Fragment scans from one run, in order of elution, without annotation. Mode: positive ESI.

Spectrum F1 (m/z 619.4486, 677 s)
BEGIN PEAKS
(540.006,100),
(477.989,42),
(393.968,32),
(558.015,24),
(475.994,20),
(455.989,19),
(415.969,17),
(413.974,11),
(331.953,11),
(541.006,11),
(351.960,9),
(289.942,9),
(329.952,8),
(291.937,8),
(559.018,7),
(373.965,7),
(125.991,6),
(391.965,5),
(478.985,5),
(457.978,5),
(288.930,5),
(287.946,5)
END PEAKS

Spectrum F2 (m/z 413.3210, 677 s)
BEGIN PEAKS
(413.323,100),
(369.205,18),
(118.982,13),
(154.950,12),
(155.051,11),
(133.976,11),
(327.214,10),
(173.054,10),
(386.201,10),
(198.903,10),
(200.991,10),
(171.002,10),
(182.962,10),
(331.210,10),
(295.192,10),
(257.037,9),
(284.813,9),
(320.287,9),
(321.225,9),
(123.010,9),
(129.979,9),
(177.088,9)
END PEAKS

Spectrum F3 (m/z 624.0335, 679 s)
BEGIN PEAKS
(622.029,100),
(540.006,13),
(558.014,6),
(477.990,6),
(393.972,4),
(475.992,4),
(455.987,4),
(624.039,3),
(413.973,3),
(415.972,2),
(541.007,2),
(331.952,2),
(289.941,2),
(351.960,2),
(457.983,1),
(291.940,1),
(333.948,1),
(395.966,1)
END PEAKS

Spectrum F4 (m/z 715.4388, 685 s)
BEGIN PEAKS
(715.433,100),
(184.069,23),
(204.081,21),
(168.067,19),
(479.810,16),
(430.157,15),
(337.195,15),
(671.349,15),
(367.103,14),
(267.792,13),
(713.778,13),
(315.953,13),
(400.179,13),
(670.380,13),
(396.231,13),
(166.083,12),
(413.955,12),
(523.543,12),
(609.175,12),
(396.263,12),
(532.143,12),
(633.837,12)
END PEAKS

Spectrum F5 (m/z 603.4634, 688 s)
BEGIN PEAKS
(339.220,100),
(321.207,68),
(357.231,22),
(340.220,18),
(322.212,14),
(337.204,6),
(358.233,5),
(323.211,4),
(341.218,3),
(319.194,3),
(321.941,3),
(243.143,2),
(152.057,2),
(551.324,2),
(603.464,2),
(207.072,2),
(223.149,2),
(363.228,2),
(283.264,2),
(320.201,2),
(205.189,2),
(337.743,2)
END PEAKS

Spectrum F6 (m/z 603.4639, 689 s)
BEGIN PEAKS
(339.219,100),
(321.209,82),
(340.223,28),
(322.212,25),
(357.231,18),
(358.233,5),
(341.222,5),
(343.207,5),
(323.214,5),
(339.276,5),
(319.187,4),
(337.199,4),
(117.008,3),
(295.943,3),
(129.961,3),
(361.243,3),
(265.247,2),
(180.058,2),
(318.949,2),
(500.608,2),
(48.057,2),
(330.848,2)
END PEAKS

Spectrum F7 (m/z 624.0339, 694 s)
BEGIN PEAKS
(622.029,100),
(540.006,14),
(477.989,7),
(393.969,4),
(558.017,4),
(475.993,3),
(455.984,3),
(624.030,3),
(541.009,3),
(413.976,3),
(331.953,3),
(415.971,2),
(289.942,2),
(373.963,1),
(351.959,1),
(353.957,1),
(457.980,1),
(287.946,1),
(559.017,1)
END PEAKS

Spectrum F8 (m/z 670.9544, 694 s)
BEGIN PEAKS
(670.954,100),
(623.018,17),
(622.051,16),
(447.282,10),
(430.929,9),
(240.093,9),
(406.835,9),
(214.116,9),
(344.185,8),
(380.275,8),
(185.017,8),
(202.048,8),
(166.088,8),
(333.721,8),
(524.541,8),
(380.986,7),
(562.115,7),
(362.060,7),
(251.181,7),
(253.055,7),
(331.215,7),
(416.164,7)
END PEAKS

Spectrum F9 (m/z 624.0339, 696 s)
BEGIN PEAKS
(622.029,100),
(540.007,14),
(477.988,6),
(558.016,6),
(393.969,4),
(475.994,4),
(541.008,3),
(624.032,2),
(415.971,2),
(413.974,2),
(455.985,2),
(289.943,2),
(331.952,2),
(457.982,1),
(353.955,1),
(351.960,1),
(291.939,1)
END PEAKS

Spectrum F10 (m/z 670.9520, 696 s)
BEGIN PEAKS
(670.954,100),
(623.026,19),
(622.030,14),
(624.034,12),
(223.128,10),
(493.110,9),
(124.080,9),
(243.111,8),
(97.062,8),
(210.115,8),
(479.332,8),
(223.096,8),
(178.138,8),
(493.690,8),
(163.027,7),
(188.096,7),
(445.082,7),
(189.034,7),
(313.110,7),
(343.104,7),
(460.300,7),
(133.102,7)
END PEAKS

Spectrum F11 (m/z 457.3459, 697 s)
BEGIN PEAKS
(457.345,100),
(419.109,18),
(115.973,15),
(253.013,15),
(261.079,15),
(118.963,15),
(274.058,14),
(290.094,14),
(172.907,14),
(327.018,14),
(339.208,14),
(189.045,14),
(356.199,13),
(257.941,13),
(338.193,13),
(252.893,13),
(213.019,13),
(379.717,13),
(339.398,12),
(119.088,12),
(176.006,12),
(216.912,12)
END PEAKS

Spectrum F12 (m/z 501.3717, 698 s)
BEGIN PEAKS
(501.373,100),
(421.133,14),
(137.064,10),
(425.074,10),
(236.878,10),
(378.713,9),
(469.112,9),
(152.057,9),
(320.786,9),
(144.074,9),
(117.988,9),
(436.105,9),
(280.010,8),
(285.095,8),
(122.977,8),
(132.962,8),
(132.009,8),
(499.366,8),
(140.902,8),
(207.874,8),
(273.936,8),
(339.211,8)
END PEAKS

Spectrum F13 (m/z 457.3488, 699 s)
BEGIN PEAKS
(457.344,100),
(261.133,15),
(136.915,12),
(171.002,12),
(257.085,11),
(278.016,11),
(386.722,11),
(455.356,10),
(132.976,10),
(455.309,10),
(289.962,10),
(302.031,10),
(214.037,9),
(223.962,9),
(339.214,9),
(132.955,9),
(184.073,9),
(157.864,9),
(214.110,9),
(307.090,9),
(115.964,9),
(314.762,8)
END PEAKS

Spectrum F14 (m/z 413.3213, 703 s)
BEGIN PEAKS
(413.322,100),
(338.211,13),
(113.978,13),
(273.107,13),
(141.004,12),
(242.901,12),
(329.831,12),
(214.984,12),
(96.970,11),
(158.909,11),
(266.838,11),
(124.980,11),
(313.194,10),
(249.088,10),
(289.078,10),
(128.981,10),
(154.020,10),
(337.169,10),
(163.012,10),
(301.128,10),
(209.079,9),
(404.806,9)
END PEAKS

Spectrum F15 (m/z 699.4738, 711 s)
BEGIN PEAKS
(699.477,100),
(659.284,16),
(133.084,15),
(184.074,14),
(514.451,13),
(252.153,12),
(553.645,12),
(389.245,11),
(316.909,11),
(505.341,11),
(648.340,11),
(515.437,10),
(385.279,10),
(462.981,9),
(187.121,9),
(696.476,9),
(156.111,9),
(453.994,9),
(473.740,9),
(564.383,9),
(157.122,8),
(480.954,8)
END PEAKS

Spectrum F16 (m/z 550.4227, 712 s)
BEGIN PEAKS
(378.406,100),
(550.417,28),
(396.420,27),
(379.411,20),
(532.409,18),
(98.983,15),
(476.384,13),
(378.822,12),
(240.840,10),
(199.150,10),
(237.967,10),
(135.916,9),
(313.228,9),
(179.138,9),
(398.207,9),
(477.385,9),
(330.761,9),
(339.216,9),
(316.003,9),
(460.937,9),
(223.051,8),
(248.965,8)
END PEAKS

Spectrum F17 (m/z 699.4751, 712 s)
BEGIN PEAKS
(699.478,100),
(659.267,11),
(605.492,7),
(515.458,7),
(420.884,6),
(175.133,6),
(473.801,6),
(290.125,6),
(354.425,6),
(514.458,6),
(475.284,6),
(184.070,6),
(312.169,6),
(313.193,6),
(389.263,5),
(234.160,5),
(579.331,5),
(476.925,5),
(696.377,5),
(146.979,5),
(188.107,5),
(449.747,5)
END PEAKS

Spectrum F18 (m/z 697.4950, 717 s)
BEGIN PEAKS
(249.091,100),
(573.616,97),
(163.017,96),
(448.279,94),
(356.921,91),
(504.369,89),
(177.083,86),
(312.883,86),
(503.810,86),
(328.817,84),
(615.993,83),
(638.453,81),
(166.091,80),
(327.721,80),
(221.156,79),
(343.182,79),
(365.313,79),
(537.723,77),
(624.090,77),
(102.066,76),
(273.192,76),
(273.163,74)
END PEAKS

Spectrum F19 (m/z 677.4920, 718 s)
BEGIN PEAKS
(184.074,100),
(185.078,17),
(581.237,11),
(629.586,10),
(108.088,9),
(104.110,8),
(203.090,8),
(235.789,8),
(330.931,8),
(98.064,8),
(117.091,8),
(109.104,8),
(262.819,8),
(309.177,8),
(337.014,7),
(110.073,7),
(115.075,7),
(633.096,7),
(636.416,7),
(137.104,7),
(159.127,7),
(425.469,7)
END PEAKS

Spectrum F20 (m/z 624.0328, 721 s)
BEGIN PEAKS
(622.029,100),
(540.005,16),
(477.986,6),
(558.015,6),
(475.994,4),
(455.987,3),
(393.969,3),
(415.971,3),
(624.035,3),
(413.978,3),
(331.951,2),
(351.959,2),
(541.007,2),
(269.934,1),
(289.942,1),
(457.986,1),
(287.947,1),
(559.018,1),
(125.993,1),
(395.967,1)
END PEAKS

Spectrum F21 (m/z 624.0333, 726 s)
BEGIN PEAKS
(622.028,100),
(540.004,12),
(477.990,6),
(558.014,5),
(475.992,4),
(455.987,4),
(393.970,4),
(624.032,3),
(415.970,3),
(413.976,2),
(331.951,2),
(541.012,2),
(311.942,1),
(351.959,1),
(269.938,1),
(274.929,1)
END PEAKS

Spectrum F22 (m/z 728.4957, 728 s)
BEGIN PEAKS
(728.491,100),
(545.759,9),
(587.850,9),
(375.972,9),
(258.853,8),
(726.037,8),
(371.234,8),
(95.090,8),
(481.674,8),
(487.325,8),
(162.895,8),
(332.769,8),
(193.111,8),
(295.060,7),
(466.830,7),
(546.675,7),
(645.975,7),
(136.087,7),
(620.153,7),
(488.736,7),
(512.247,7),
(545.345,7)
END PEAKS

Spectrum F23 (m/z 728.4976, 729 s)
BEGIN PEAKS
(728.495,100),
(184.070,11),
(674.865,9),
(187.982,9),
(582.319,9),
(294.002,8),
(319.198,8),
(360.804,8),
(365.876,8),
(387.164,8),
(415.191,8),
(532.056,8),
(99.084,8),
(185.076,8),
(186.066,8),
(652.868,8),
(320.989,7),
(337.261,7),
(465.863,7),
(184.038,7),
(431.690,7),
(519.294,7)
END PEAKS

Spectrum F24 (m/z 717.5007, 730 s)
BEGIN PEAKS
(184.072,100),
(233.175,26),
(186.123,26),
(505.332,25),
(715.445,24),
(175.134,20),
(563.383,20),
(331.200,16),
(447.294,15),
(621.422,14),
(546.354,13),
(680.481,12),
(448.289,12),
(161.058,11),
(561.351,11),
(389.248,11),
(677.354,11),
(193.111,11),
(622.421,11),
(677.427,11),
(681.485,11),
(639.265,10)
END PEAKS

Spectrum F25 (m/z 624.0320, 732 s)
BEGIN PEAKS
(622.029,100),
(540.006,15),
(477.989,7),
(558.016,5),
(475.993,4),
(415.973,4),
(455.986,4),
(624.031,3),
(393.969,3),
(331.952,2),
(413.976,2),
(541.009,2),
(351.959,2),
(353.953,1),
(373.962,1),
(478.985,1),
(269.938,1),
(290.924,1),
(457.978,1),
(289.941,1),
(559.019,1)
END PEAKS

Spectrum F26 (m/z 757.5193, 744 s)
BEGIN PEAKS
(184.072,100),
(757.517,79),
(621.416,9),
(371.241,8),
(338.267,8),
(69.068,7),
(289.291,7),
(607.114,7),
(679.461,7),
(295.170,7),
(500.955,7),
(727.911,7),
(385.181,6),
(233.170,6),
(204.084,6),
(617.460,6),
(206.134,6),
(506.322,6),
(730.948,6),
(170.963,6),
(185.078,6),
(340.292,6)
END PEAKS

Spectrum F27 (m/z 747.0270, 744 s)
BEGIN PEAKS
(184.071,100),
(447.294,41),
(679.449,22),
(505.342,22),
(389.249,19),
(563.365,19),
(622.424,15),
(390.244,15),
(97.966,14),
(215.167,12),
(117.092,11),
(125.005,11),
(624.303,11),
(680.480,11),
(256.084,11),
(711.329,11),
(446.275,10),
(573.158,10),
(244.156,10),
(494.712,10),
(733.166,10),
(736.489,10)
END PEAKS

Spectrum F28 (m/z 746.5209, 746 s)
BEGIN PEAKS
(184.072,100),
(563.366,28),
(389.245,24),
(117.095,22),
(503.331,22),
(621.418,22),
(505.350,22),
(447.284,20),
(115.076,20),
(185.070,18),
(679.456,16),
(157.103,16),
(737.485,13),
(735.502,13),
(505.341,12),
(374.061,12),
(186.119,12),
(506.334,11),
(408.768,11),
(616.556,11),
(235.172,11),
(176.140,11)
END PEAKS

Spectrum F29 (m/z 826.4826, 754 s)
BEGIN PEAKS
(305.980,100),
(184.070,35),
(306.980,24),
(826.490,17),
(307.973,11),
(173.080,10),
(210.006,9),
(545.871,9),
(127.065,8),
(543.015,8),
(185.075,8),
(480.683,8),
(371.271,8),
(542.589,8),
(583.650,8),
(648.445,8),
(102.094,7),
(221.903,7),
(240.917,7),
(323.959,7),
(677.811,7),
(261.163,7)
END PEAKS

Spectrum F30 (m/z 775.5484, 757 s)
BEGIN PEAKS
(184.073,100),
(505.336,25),
(563.380,23),
(447.293,21),
(389.251,18),
(339.297,18),
(679.445,17),
(157.117,14),
(186.124,14),
(361.271,14),
(337.162,13),
(316.194,12),
(390.262,12),
(429.299,12),
(418.177,12),
(521.265,11),
(110.108,11),
(262.194,11),
(621.414,11),
(689.258,11),
(379.965,11),
(476.790,10)
END PEAKS

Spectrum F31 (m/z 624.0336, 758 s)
BEGIN PEAKS
(622.029,100),
(540.008,16),
(477.987,5),
(558.015,5),
(413.975,4),
(475.994,4),
(624.037,3),
(393.968,3),
(415.973,3),
(455.988,2),
(541.005,2),
(269.934,2),
(351.962,2),
(289.940,2),
(331.953,2),
(353.953,1),
(457.981,1),
(291.935,1),
(245.934,1),
(329.956,1)
END PEAKS

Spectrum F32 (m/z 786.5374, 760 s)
BEGIN PEAKS
(184.073,100),
(786.534,56),
(605.546,18),
(185.076,8),
(603.529,7),
(233.174,6),
(352.284,4),
(339.277,4),
(545.411,4),
(737.485,4),
(389.241,4),
(421.276,4),
(95.086,4),
(223.194,4),
(302.204,4),
(544.514,4),
(99.080,4),
(784.581,4),
(213.098,4),
(588.826,4),
(186.128,3),
(341.299,3)
END PEAKS

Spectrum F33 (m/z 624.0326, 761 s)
BEGIN PEAKS
(622.029,100),
(540.005,15),
(477.987,5),
(558.015,5),
(475.993,4),
(393.969,4),
(624.033,3),
(415.970,3),
(413.977,3),
(331.952,3),
(541.010,3),
(455.988,3),
(351.959,2),
(289.941,1),
(291.935,1),
(353.953,1)
END PEAKS

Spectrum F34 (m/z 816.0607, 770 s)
BEGIN PEAKS
(184.073,100),
(816.060,87),
(629.558,9),
(284.001,9),
(631.572,9),
(633.560,8),
(758.504,8),
(185.077,7),
(632.578,7),
(204.087,7),
(234.206,7),
(376.289,7),
(127.000,7),
(131.032,7),
(166.990,7),
(186.124,7),
(317.051,7),
(166.068,6),
(513.262,6),
(183.884,6),
(632.541,6),
(120.969,6)
END PEAKS

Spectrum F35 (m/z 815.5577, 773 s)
BEGIN PEAKS
(184.074,100),
(815.562,90),
(207.996,17),
(605.552,12),
(633.581,11),
(631.565,9),
(184.892,8),
(813.530,8),
(563.226,7),
(275.193,6),
(630.547,6),
(629.544,6),
(95.092,6),
(440.497,6),
(244.119,6),
(374.269,6),
(185.087,6),
(175.126,6),
(190.130,6),
(117.095,6),
(135.114,6),
(101.101,5)
END PEAKS

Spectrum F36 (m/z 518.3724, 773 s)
BEGIN PEAKS
(361.191,100),
(305.131,75),
(417.251,67),
(362.191,31),
(473.319,25),
(474.326,22),
(249.066,19),
(418.259,16),
(306.131,14),
(371.034,14),
(366.200,13),
(307.137,13),
(363.202,12),
(436.858,12),
(261.176,12),
(363.171,12),
(216.894,11),
(252.941,11),
(515.343,11),
(254.844,10),
(419.839,10),
(459.238,10)
END PEAKS

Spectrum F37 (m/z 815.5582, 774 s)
BEGIN PEAKS
(184.072,100),
(815.559,88),
(207.997,17),
(633.579,15),
(795.550,10),
(175.130,10),
(631.570,9),
(185.077,8),
(115.079,8),
(686.001,8),
(719.497,8),
(302.193,8),
(761.500,7),
(313.189,7),
(727.611,7),
(339.806,7),
(198.121,7),
(606.563,7),
(759.936,7),
(762.753,7),
(111.115,7),
(363.289,7)
END PEAKS

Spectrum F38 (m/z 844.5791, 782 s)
BEGIN PEAKS
(844.576,100),
(184.073,26),
(182.909,10),
(123.117,9),
(119.086,9),
(331.015,9),
(683.049,9),
(297.953,8),
(622.034,8),
(244.153,8),
(265.984,8),
(249.217,8),
(324.909,8),
(448.299,8),
(621.403,8),
(740.357,8),
(266.257,8),
(342.302,8),
(650.744,8),
(305.969,8),
(447.303,8),
(656.548,8)
END PEAKS

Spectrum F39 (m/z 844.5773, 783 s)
BEGIN PEAKS
(844.576,100),
(659.613,13),
(101.077,11),
(262.887,10),
(385.178,10),
(661.598,10),
(752.504,10),
(502.346,10),
(111.117,9),
(186.130,9),
(297.953,9),
(505.375,9),
(184.069,9),
(397.365,9),
(145.098,8),
(478.322,8),
(660.611,8),
(284.814,8),
(246.938,8),
(341.305,8),
(352.275,8),
(473.169,8)
END PEAKS

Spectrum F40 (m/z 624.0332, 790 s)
BEGIN PEAKS
(622.029,100),
(540.003,14),
(477.990,6),
(558.015,5),
(475.993,5),
(393.971,4),
(455.986,3),
(413.974,3),
(415.971,3),
(624.035,2),
(331.953,2),
(541.003,2),
(269.937,2),
(457.981,2),
(351.957,2),
(289.940,1),
(395.965,1),
(125.992,1)
END PEAKS

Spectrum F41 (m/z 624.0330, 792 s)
BEGIN PEAKS
(622.029,100),
(540.005,16),
(477.991,7),
(558.017,6),
(475.992,5),
(393.969,4),
(624.034,4),
(455.984,3),
(541.006,3),
(413.974,3),
(415.972,3),
(457.985,2),
(351.960,2),
(309.951,1),
(289.942,1),
(373.966,1),
(331.954,1),
(559.020,1),
(291.939,1),
(125.992,1),
(333.946,1),
(353.955,1)
END PEAKS

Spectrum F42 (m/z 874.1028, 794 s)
BEGIN PEAKS
(874.098,100),
(610.370,13),
(190.050,13),
(186.120,12),
(679.475,12),
(302.197,10),
(215.148,10),
(241.192,10),
(786.504,10),
(281.976,9),
(117.086,9),
(235.148,9),
(510.173,9),
(774.500,9),
(855.593,9),
(132.098,9),
(184.073,9),
(770.572,9),
(549.481,9),
(680.471,9),
(343.256,8),
(804.528,8)
END PEAKS

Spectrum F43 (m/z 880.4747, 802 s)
BEGIN PEAKS
(305.977,100),
(880.479,30),
(306.979,27),
(307.978,11),
(613.456,8),
(321.011,7),
(184.078,7),
(288.013,6),
(400.776,6),
(204.153,6),
(105.114,6),
(305.910,6),
(342.884,6),
(577.541,6),
(405.287,6),
(775.575,6),
(249.110,5),
(612.454,5),
(181.056,5),
(276.965,5),
(302.986,5),
(439.003,5)
END PEAKS

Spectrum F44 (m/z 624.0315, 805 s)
BEGIN PEAKS
(622.029,100),
(540.007,13),
(558.013,6),
(477.989,5),
(455.987,4),
(393.970,4),
(415.972,3),
(475.994,3),
(624.031,3),
(413.976,2),
(331.952,2),
(289.944,2),
(541.008,2),
(416.953,1),
(457.982,1),
(269.932,1)
END PEAKS

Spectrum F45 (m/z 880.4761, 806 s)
BEGIN PEAKS
(305.980,100),
(880.476,50),
(306.978,23),
(779.509,12),
(283.016,11),
(778.510,9),
(104.106,9),
(612.467,8),
(115.073,8),
(303.984,8),
(624.222,8),
(137.113,8),
(313.289,8),
(467.231,8),
(134.091,8),
(189.160,8),
(503.317,8),
(341.154,7),
(605.576,7),
(800.486,7),
(808.615,7),
(137.130,7)
END PEAKS

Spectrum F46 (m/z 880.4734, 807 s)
BEGIN PEAKS
(305.982,100),
(880.469,57),
(306.983,26),
(611.477,23),
(490.424,19),
(577.513,18),
(108.088,17),
(443.145,17),
(284.001,16),
(118.096,16),
(356.133,15),
(878.453,15),
(126.885,15),
(329.977,15),
(460.262,15),
(623.379,15),
(399.670,14),
(736.188,14),
(525.248,14),
(274.088,13),
(393.160,13),
(535.994,13)
END PEAKS

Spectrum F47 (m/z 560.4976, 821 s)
BEGIN PEAKS
(560.497,100),
(542.556,4),
(546.383,4),
(336.147,4),
(304.165,4),
(264.276,4),
(475.158,4),
(458.287,4),
(283.120,4),
(410.214,4),
(518.460,4),
(250.258,3),
(500.136,3),
(294.224,3),
(360.763,3),
(516.314,3),
(266.055,3),
(400.350,3),
(542.476,3),
(475.210,3),
(275.966,3),
(525.987,3)
END PEAKS

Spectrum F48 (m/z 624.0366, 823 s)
BEGIN PEAKS
(622.028,100),
(540.005,13),
(477.987,7),
(558.017,5),
(624.033,4),
(393.968,3),
(475.993,3),
(455.988,3),
(331.952,3),
(413.975,2),
(415.972,2),
(541.010,2),
(457.983,2),
(478.989,1),
(329.961,1),
(289.942,1),
(290.924,1),
(333.948,1),
(373.960,1),
(416.956,1),
(395.965,1),
(494.005,1)
END PEAKS

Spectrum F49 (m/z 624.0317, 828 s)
BEGIN PEAKS
(622.028,100),
(540.006,17),
(477.987,6),
(558.015,5),
(393.969,3),
(624.032,3),
(475.991,3),
(413.978,3),
(541.006,3),
(415.969,2),
(455.989,2),
(331.954,2),
(351.961,2),
(289.942,2),
(457.979,2),
(311.949,1),
(125.994,1),
(395.968,1),
(274.936,1),
(333.950,1)
END PEAKS

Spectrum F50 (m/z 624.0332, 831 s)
BEGIN PEAKS
(622.028,100),
(540.006,13),
(477.991,7),
(558.015,4),
(415.969,3),
(455.988,3),
(393.968,3),
(624.032,2),
(413.978,2),
(331.950,2),
(475.995,2),
(351.961,2),
(289.943,1),
(541.001,1),
(353.952,1),
(395.964,1)
END PEAKS

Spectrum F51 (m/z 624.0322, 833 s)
BEGIN PEAKS
(622.028,100),
(540.005,13),
(477.988,7),
(558.014,6),
(475.991,4),
(455.990,3),
(413.977,3),
(624.033,2),
(393.971,2),
(415.969,2),
(290.925,2),
(351.961,2),
(541.010,1),
(331.948,1),
(352.935,1),
(269.939,1),
(353.954,1),
(457.985,1),
(373.969,1)
END PEAKS

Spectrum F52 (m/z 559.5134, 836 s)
BEGIN PEAKS
(559.513,100),
(200.177,6),
(262.236,5),
(557.382,5),
(339.245,5),
(229.008,5),
(339.289,5),
(388.901,5),
(164.910,5),
(287.800,5),
(487.826,5),
(197.111,4),
(227.199,4),
(347.190,4),
(427.899,4),
(557.423,4),
(299.057,4),
(473.848,4),
(233.901,4),
(118.958,4),
(428.669,4),
(541.083,4)
END PEAKS

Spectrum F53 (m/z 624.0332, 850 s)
BEGIN PEAKS
(622.029,100),
(540.005,13),
(477.988,6),
(558.017,4),
(393.971,4),
(624.036,3),
(475.992,3),
(331.952,3),
(455.985,3),
(413.974,2),
(415.970,2),
(457.985,2),
(541.007,2),
(478.987,2),
(333.949,1),
(373.962,1),
(351.960,1),
(477.001,1),
(329.958,1),
(289.942,1),
(290.926,1),
(559.024,1)
END PEAKS

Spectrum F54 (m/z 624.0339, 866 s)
BEGIN PEAKS
(622.029,100),
(540.006,14),
(477.989,7),
(558.015,6),
(331.952,4),
(393.974,4),
(475.993,4),
(455.989,4),
(624.037,3),
(415.971,3),
(287.944,3),
(541.008,2),
(351.961,2),
(478.990,2),
(329.951,2),
(288.925,1),
(352.938,1),
(289.944,1),
(413.971,1),
(269.932,1),
(559.011,1),
(248.978,1)
END PEAKS

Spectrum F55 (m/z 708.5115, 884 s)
BEGIN PEAKS
(607.391,100),
(551.326,95),
(663.450,90),
(495.263,84),
(608.393,60),
(552.326,50),
(496.269,43),
(664.453,34),
(553.337,13),
(439.202,13),
(609.384,10),
(665.474,8),
(497.269,7),
(665.461,7),
(552.784,7),
(663.533,5),
(440.205,5),
(552.428,5),
(550.868,5),
(206.883,4),
(554.321,4),
(512.284,4)
END PEAKS

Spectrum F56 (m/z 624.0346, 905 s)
BEGIN PEAKS
(622.029,100),
(540.006,13),
(477.987,5),
(558.008,5),
(624.036,4),
(541.003,4),
(351.950,3),
(393.972,3),
(475.992,3),
(415.967,3),
(349.966,2),
(455.985,2),
(269.939,2),
(264.274,2),
(290.926,2),
(254.930,2),
(413.976,2),
(622.155,2),
(289.944,2),
(327.229,2),
(146.914,2),
(352.941,2)
END PEAKS

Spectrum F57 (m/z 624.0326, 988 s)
BEGIN PEAKS
(622.028,100),
(540.005,14),
(477.987,6),
(558.013,4),
(475.991,4),
(541.009,3),
(624.032,3),
(393.968,3),
(413.978,3),
(415.971,3),
(455.988,2),
(331.951,2),
(274.928,1),
(457.981,1)
END PEAKS

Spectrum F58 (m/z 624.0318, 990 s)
BEGIN PEAKS
(622.028,100),
(540.004,14),
(477.988,7),
(558.017,4),
(624.037,4),
(475.995,4),
(393.969,3),
(455.987,3),
(415.973,2),
(541.005,2),
(413.976,2),
(331.952,1),
(289.943,1),
(351.957,1),
(478.985,1)
END PEAKS

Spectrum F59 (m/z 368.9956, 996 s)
BEGIN PEAKS
(311.941,100),
(214.919,80),
(353.972,67),
(313.941,62),
(307.779,56),
(279.981,52),
(226.977,50),
(212.097,49),
(187.963,48),
(228.978,48),
(258.872,48),
(156.889,47),
(220.875,47),
(161.142,47),
(206.962,47),
(224.940,47),
(240.923,46),
(270.983,46)
END PEAKS

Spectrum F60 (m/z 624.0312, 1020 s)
BEGIN PEAKS
(622.028,100),
(540.005,12),
(477.988,5),
(558.015,4),
(475.992,4),
(393.969,3),
(455.985,3),
(624.032,2),
(413.974,2),
(541.008,2),
(415.970,2),
(331.952,2),
(351.958,1),
(457.981,1),
(289.941,1)
END PEAKS

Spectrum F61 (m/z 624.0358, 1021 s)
BEGIN PEAKS
(622.034,100),
(540.009,12),
(477.993,5),
(558.019,4),
(393.972,3),
(475.995,3),
(455.989,2),
(624.038,2),
(413.979,2),
(541.013,2),
(415.973,2),
(331.955,2),
(351.961,1)
END PEAKS

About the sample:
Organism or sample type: Homo sapiens
Mass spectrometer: maXis
Method: aqueous extract, maXis
Material: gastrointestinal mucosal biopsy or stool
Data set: Human dataset
